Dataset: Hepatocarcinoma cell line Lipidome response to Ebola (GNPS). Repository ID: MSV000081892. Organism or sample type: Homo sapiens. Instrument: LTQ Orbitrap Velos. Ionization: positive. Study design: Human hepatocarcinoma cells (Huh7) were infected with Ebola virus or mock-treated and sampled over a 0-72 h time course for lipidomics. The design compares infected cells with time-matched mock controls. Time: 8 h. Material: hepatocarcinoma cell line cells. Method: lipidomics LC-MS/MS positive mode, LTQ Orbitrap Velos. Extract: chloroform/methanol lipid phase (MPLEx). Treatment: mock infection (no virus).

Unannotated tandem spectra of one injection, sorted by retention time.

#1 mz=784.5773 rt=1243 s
146.982 100
600.506 96
184.074 96
724.498 59
578.524 43
601.509 34
725.502 25
784.577 18
599.502 16
579.527 15
577.520 7
147.986 7
723.493 5
468.258 3
148.986 2

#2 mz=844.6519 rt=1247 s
786.742 100
785.746 56
703.669 56
784.787 43
659.780 23
504.464 15
661.675 12
588.432 11
478.410 9
781.607 8
506.491 8
505.455 8
476.421 6
782.945 5
826.735 5
479.397 5
784.056 5
809.693 4
798.675 4
579.812 3
573.752 3
577.743 3
659.012 3
835.836 2
808.715 2
614.351 2
787.588 2

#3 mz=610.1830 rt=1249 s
355.071 100
221.085 30
285.010 24
281.052 18
149.045 15
299.062 15
400.985 13
239.095 11
415.038 10
266.999 9
418.996 5
344.977 4
147.066 3
167.056 2
326.966 2
489.055 2

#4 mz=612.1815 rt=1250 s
357.125 100
355.091 52
356.128 39
579.211 9
595.231 7
373.186 5
221.198 5
281.152 4
283.182 3
371.239 3
223.135 3
372.232 2

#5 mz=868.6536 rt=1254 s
810.715 100
683.704 21
504.411 15
808.725 11
809.716 4
783.695 3
586.502 2

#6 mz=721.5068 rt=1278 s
580.505 100
591.351 69
663.584 63
184.044 47
703.583 47
597.641 34
596.556 30
578.599 29
661.525 24
575.539 22
704.509 21
255.271 19
465.322 19
685.168 19
702.648 18
686.367 17
616.092 17
464.436 16
659.596 16
373.283 16
417.184 15
705.640 15
283.319 15
437.235 14
353.353 13
627.705 13
471.177 13
337.287 13
325.381 12
519.298 12
463.234 12
566.869 12
418.263 12
632.474 12
339.181 12
445.294 12

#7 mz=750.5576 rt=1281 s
184.045 100
625.597 34
626.581 27
651.602 23
185.051 18
663.660 12
652.645 8
732.634 4
364.240 3
186.206 3

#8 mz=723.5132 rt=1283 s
664.577 100
705.651 61
663.623 57
625.665 55
599.638 39
706.734 34
598.659 12
593.423 11
309.291 10
607.512 9
704.720 8
612.534 7
603.605 6
523.370 5
665.583 5
634.781 5
608.534 5
533.536 5
647.545 5
535.458 5
403.342 5
435.353 4
692.624 4
323.169 4
459.372 4
495.328 4
649.550 4
679.663 4
597.651 4
433.404 4
493.435 4
635.440 4
651.615 4
349.279 4
579.373 3
548.652 3

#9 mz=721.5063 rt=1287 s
184.106 100
580.635 80
703.598 64
578.465 55
661.523 49
185.032 33
591.426 25
547.379 23
633.528 23
465.316 20
675.806 18
596.909 17
451.308 16
659.471 16
283.353 16
579.713 15
403.445 15
520.500 15
575.586 14
660.907 14
574.839 13
420.757 12
577.540 12
405.452 12
492.478 11
482.547 11
610.342 11
477.388 11
624.607 11
491.489 10
479.419 10
564.322 10
543.520 10
407.166 10
417.440 9
463.290 9

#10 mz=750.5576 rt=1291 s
184.070 100
625.574 32
185.048 23
626.610 21
732.722 12
651.755 10
663.419 7
479.336 4
652.688 4
707.573 4
603.604 4
690.566 4
714.257 3
689.594 3
493.327 3
731.714 3
186.097 3
741.571 3
635.689 2
706.660 2
691.690 2
715.342 2
705.494 2
480.350 2

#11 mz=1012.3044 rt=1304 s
429.099 100
963.298 97
503.061 95
355.078 58
281.015 45
977.351 28
371.154 27
445.019 25
340.952 14
961.928 10
996.299 10
993.936 9
299.134 8
651.312 8
519.204 7
947.170 7
834.728 6
415.062 6
284.996 6
325.114 5
359.136 5
265.151 5
249.026 5
994.746 5
953.861 5
952.906 4
952.102 4
860.766 4
946.355 4
728.438 4
221.072 4
577.386 4
967.775 3
297.016 3
976.578 3
725.282 3

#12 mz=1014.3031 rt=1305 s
965.489 100
505.298 70
429.177 62
979.513 60
355.185 59
503.156 55
964.873 47
430.223 45
504.239 37
431.111 33
341.042 25
357.161 24
356.140 20
963.882 18
281.116 17
996.020 14
372.068 12
282.161 12
249.156 12
996.998 12
446.136 11
834.806 11
282.896 11
978.702 10
267.058 10
300.077 9
982.328 9
835.800 8
359.154 8
371.245 8
998.141 7
882.315 7
521.163 7
970.479 7
956.358 7
301.054 6

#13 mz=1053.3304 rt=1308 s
995.233 100
1035.847 66
968.786 38
768.719 34
1034.972 33
993.751 31
630.727 26
631.757 23
968.022 22
1011.372 20
932.882 20
834.698 19
1017.847 17
893.817 17
923.741 16
965.510 16
891.222 15
761.781 14
835.678 14
865.840 14
979.798 14
755.736 14
836.591 13
894.767 13
842.837 13
949.584 13
1036.840 13
992.709 13
1009.804 13
950.943 12
656.284 11
1002.891 11
594.299 11
838.702 10
747.655 10
892.729 10

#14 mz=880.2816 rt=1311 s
237.080 100
238.081 25
239.077 22
311.099 6
223.064 5
163.061 4
313.096 2

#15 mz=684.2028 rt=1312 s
341.019 100
359.029 89
355.071 72
221.085 47
429.090 43
225.044 32
149.045 32
285.010 22
281.052 18
400.986 18
239.096 16
299.063 15
267.000 8
475.004 8
223.064 8
207.033 7
418.996 6
147.066 5
167.056 5
295.104 3
415.038 3
324.988 3
489.057 3
342.998 2

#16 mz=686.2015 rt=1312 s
341.018 100
343.016 90
359.029 86
361.027 79
221.085 71
355.071 69
149.045 63
357.068 62
342.019 58
360.030 54
431.088 51
225.044 49
356.071 41
285.010 27
429.089 26
239.095 26
430.091 25
281.051 23
222.085 20
402.983 20
223.079 18
299.063 16
287.007 15
207.033 14
227.039 14
477.003 13
147.066 13
400.985 12
226.044 12
167.056 11
401.985 11
283.049 11
286.011 10
282.052 10
301.059 10
300.063 9

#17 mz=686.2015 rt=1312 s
431.085 100
429.088 50
430.124 43
357.049 16
355.076 12
343.013 10
340.986 9
356.084 8
342.020 5
447.174 3
221.110 2

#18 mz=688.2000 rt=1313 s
343.016 100
361.027 95
357.069 63
149.045 58
342.019 49
221.085 48
344.016 45
360.030 42
362.027 41
359.032 38
341.018 37
223.081 35
225.044 34
345.015 33
356.071 33
363.025 32
358.068 31
431.087 29
355.071 28
227.040 25
222.085 25
287.007 21
151.042 20
432.088 18
283.049 18
285.010 17
301.060 17
239.096 17
402.983 16
226.043 15
433.086 14
286.011 14
150.044 13
281.051 13
241.092 12
147.066 11

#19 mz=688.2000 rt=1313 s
431.098 100
433.062 69
432.094 66
430.140 33
357.062 20
429.133 19
343.013 14
358.080 12
359.057 9
356.103 8
344.035 7
355.093 7
342.003 6
345.045 6
341.020 4
360.977 3
223.116 3
449.133 2
447.196 2
655.148 2

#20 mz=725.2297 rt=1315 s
681.516 100
707.617 35
682.558 32
626.525 22
666.570 22
665.459 20
601.504 17
706.675 16
386.452 15
595.367 12
708.568 10
311.357 10
551.682 9
481.362 8
627.586 8
412.376 7
439.115 7
693.526 6
423.370 6
667.616 6
600.480 6
521.251 6
365.268 6
579.544 6
640.548 6
479.237 5
367.221 5
650.460 5
565.390 5
435.281 5
467.361 5
552.602 5
496.707 5
447.140 5
621.483 5
181.056 5

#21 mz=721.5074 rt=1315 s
184.074 100
185.077 16
479.278 3
663.497 3
580.321 3
465.260 3
374.876 3
137.058 3
281.999 3
555.167 3
543.018 3
677.035 2
225.112 2
139.966 2
416.383 2
522.321 2
215.258 2

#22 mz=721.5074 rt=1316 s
721.518 100
663.520 48
703.377 38
184.060 37
661.426 33
591.347 21
704.548 10
574.535 10
633.495 10
477.434 8
580.613 7
533.440 7
391.165 6
589.440 6
647.452 6
677.510 6
686.412 6
535.426 5
409.193 5
465.366 5
283.279 5
463.495 5
449.327 5
479.294 4
601.517 4
551.346 4
185.203 4
435.168 4
691.692 4
619.069 4
419.118 4
605.453 4
459.289 4
575.516 4
417.290 4
515.322 4

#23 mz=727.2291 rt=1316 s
709.761 100
683.625 82
667.637 72
597.377 70
708.867 63
668.812 55
710.807 43
691.552 39
639.676 34
409.326 31
483.365 30
253.060 29
685.180 29
423.216 27
581.388 26
539.155 25
425.223 25
437.330 25
651.440 24
393.252 23
481.406 23
473.413 22
364.350 22
365.258 22
453.359 21
682.676 21
541.328 21
295.179 20
563.758 20
369.371 19
649.036 18
697.412 18
341.343 18
653.465 18
455.512 17
595.558 17

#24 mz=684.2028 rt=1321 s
341.018 100
359.029 89
355.071 62
221.085 49
149.045 35
225.044 34
429.089 28
285.010 24
400.985 18
281.052 18
239.096 17
299.062 16
207.033 9
267.000 9
147.066 7
223.064 7
475.005 6
418.996 6
167.056 5
324.988 4
415.037 2
489.056 2

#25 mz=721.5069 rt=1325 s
184.074 100
147.030 7
213.125 7
573.078 7
156.958 7
562.766 7
167.900 7
103.013 7
158.174 6
95.115 6

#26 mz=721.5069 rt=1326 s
661.610 100
703.569 89
591.309 84
580.750 50
184.169 50
704.609 35
607.139 35
574.473 31
575.560 30
479.396 29
507.430 28
463.550 27
702.592 24
506.420 23
579.505 20
477.308 20
665.064 20
663.594 19
465.411 19
533.338 19
464.385 19
621.087 19
377.268 19
489.408 19
677.478 19
639.660 18
551.525 18
678.438 18
623.516 17
387.299 17
647.557 17
449.330 14
531.395 14
597.666 13
658.723 13
660.595 13

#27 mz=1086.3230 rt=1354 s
1037.189 100
355.092 98
503.177 73
429.120 69
281.091 27
1051.503 26
371.217 21
445.239 16
577.195 16
341.032 15
1035.514 10
1050.783 9
982.389 8
359.071 7
576.315 7
1026.386 7
519.183 7
285.045 7
799.059 6
325.064 6
1021.357 6
299.004 5
267.019 5
815.209 4
1001.798 4
741.230 4
1069.026 3
1050.006 3
1070.161 3
265.062 3
327.081 3
269.064 3
415.131 3
981.591 3
935.870 3
250.904 3

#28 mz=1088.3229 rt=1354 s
1039.081 100
355.033 47
429.057 39
503.114 34
357.003 25
505.190 22
356.030 21
1053.436 20
430.160 19
431.086 16
341.085 14
504.178 12
281.102 11
1052.834 10
578.193 8
577.209 7
372.121 7
267.059 7
447.229 7
371.127 6
283.087 6
445.094 5
342.978 5
295.079 5
1037.337 5
1069.962 5
372.995 4
325.104 4
301.029 4
790.647 4
579.095 4
575.879 4
1051.913 4
1023.305 3
521.229 3
446.268 3

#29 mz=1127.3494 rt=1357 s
1111.023 100
1110.147 78
1068.893 51
1067.953 51
1043.932 39
844.604 36
1070.249 32
843.881 29
807.811 28
816.760 25
1067.031 24
1083.878 24
1100.959 22
1040.268 22
1065.889 22
1094.610 20
835.180 18
883.766 17
1070.958 17
1064.871 17
1109.453 17
966.234 16
829.473 16
838.599 16
805.811 15
970.791 15
819.338 14
824.763 14
1093.040 14
790.821 14
899.855 14
1043.107 14
1026.567 14
1028.860 14
1081.950 13
809.831 13

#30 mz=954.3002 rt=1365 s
237.080 100
238.080 25
239.076 17
223.064 6
311.099 5
163.061 4
207.070 2
312.100 2

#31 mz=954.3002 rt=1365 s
905.396 100
904.562 22
237.060 10
903.453 4
683.306 3
238.069 3
239.093 3
682.327 2

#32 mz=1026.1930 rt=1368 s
994.085 100
906.137 25
1010.113 19
905.245 5

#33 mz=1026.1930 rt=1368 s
728.925 100
149.045 82
594.938 49
221.084 43
534.974 35
460.953 33
654.907 31
742.976 28
674.518 23
400.985 21
225.044 18
668.959 18
281.053 16
299.063 16
239.096 14
359.029 13
167.055 11
120.966 10
673.516 10
341.017 9
147.066 9
608.984 9
374.209 9
646.486 8
418.994 8
285.009 7
657.704 6
263.755 6
718.466 5
600.632 5
529.694 5
375.232 5
204.231 5
429.435 5
126.913 5
193.859 4

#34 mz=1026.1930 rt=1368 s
993.170 100
905.135 26
1009.204 18
831.165 3
1008.038 3
772.625 3
919.257 2
991.803 2

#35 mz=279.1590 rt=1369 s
149.024 100
279.157 14

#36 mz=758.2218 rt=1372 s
281.052 100
299.062 83
341.018 71
149.045 67
359.029 63
415.038 62
355.071 50
221.085 50
225.043 33
429.089 20
344.977 19
239.095 19
285.010 15
147.066 12
326.967 12
167.056 10
475.004 8
207.033 7
267.000 6
400.986 5
503.109 5
223.064 4
295.104 4
460.953 3
209.012 2
324.987 2

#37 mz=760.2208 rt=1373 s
281.052 100
149.045 100
299.062 86
221.085 60
341.018 55
359.029 53
417.036 48
355.071 41
343.016 41
283.049 40
361.027 39
225.043 39
301.060 37
282.052 37
415.037 36
300.063 34
416.038 30
357.068 29
342.019 29
360.030 26
356.071 25
239.095 22
147.066 18
184.074 17
344.976 16
167.056 15
285.010 15
223.080 15
222.085 14
150.044 14
151.042 13
431.089 13
429.090 11
345.978 10
346.974 9
227.039 9

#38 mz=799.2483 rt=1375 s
184.057 100
657.772 25
781.799 18
658.685 8
739.782 5

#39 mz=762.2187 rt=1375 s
149.045 100
283.049 70
301.060 68
184.074 60
281.052 58
299.062 55
343.016 55
361.027 48
417.036 43
282.052 42
221.085 41
357.068 39
300.063 36
151.042 33
225.044 33
341.018 31
342.019 27
359.031 27
360.030 26
223.081 25
419.035 24
344.017 22
284.050 22
418.036 21
227.040 21
222.085 21
302.061 18
345.015 18
147.066 17
346.974 17
362.028 16
363.024 16
150.044 16
358.069 16
356.071 15
226.044 14

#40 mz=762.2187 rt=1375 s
507.159 100
505.189 100
283.064 93
506.144 63
431.118 58
281.053 57
282.075 53
432.139 35
433.124 29
504.194 27
284.068 24
638.754 24
301.075 23
285.038 21
430.156 19
343.110 18
357.095 17
299.059 17
503.213 14
300.052 14
745.289 13
184.115 12
429.136 12
417.098 12
358.175 11
359.167 9
302.058 9
344.152 8
419.137 8
342.137 8
355.063 7
303.059 6
356.097 6
341.131 6
267.100 5
345.144 5
